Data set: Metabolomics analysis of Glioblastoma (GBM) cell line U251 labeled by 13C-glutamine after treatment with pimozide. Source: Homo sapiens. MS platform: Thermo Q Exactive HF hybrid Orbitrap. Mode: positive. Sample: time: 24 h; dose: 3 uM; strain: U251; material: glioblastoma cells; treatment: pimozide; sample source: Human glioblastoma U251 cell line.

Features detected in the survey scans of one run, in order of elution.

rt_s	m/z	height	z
395	617.840	2.5e5	-
395	823.702	2.5e5	-
395	400.837	1.8e5	-
395	638.770	1.7e5	-
395	412.619	9.9e5	-
395	486.552	6.4e5	-
395	266.752	6.2e5	-
395	484.555	5.6e5	-
395	123.074	5.2e5	-
395	840.634	4.4e5	-
395	836.640	4.3e5	-
395	614.845	3.7e5	-
395	626.308	3.4e5	-
395	342.682	2.4e5	-
395	636.773	2.3e5	-
395	607.378	2.3e5	1
395	628.305	2.3e5	-
395	562.480	2.0e5	-
395	558.486	2.0e5	-
395	490.547	1.8e5	-
395	524.878	1.7e5	-
395	136.940	1.2e6	-
395	410.622	1.0e6	-
395	819.707	7.1e5	-
395	815.713	6.3e5	-
395	408.625	5.6e5	-
395	414.617	5.5e5	-
395	821.704	4.6e5	-
395	615.843	3.7e5	-
395	91.966	3.5e5	-
395	616.842	3.5e5	-
395	604.383	3.2e5	-
395	594.916	3.0e5	-
395	381.905	3.0e5	-
395	861.563	2.9e5	-
395	603.384	2.4e5	-
395	482.557	2.3e5	-
395	624.312	1.8e5	-
395	863.560	1.8e5	-
395	637.771	1.8e5	-
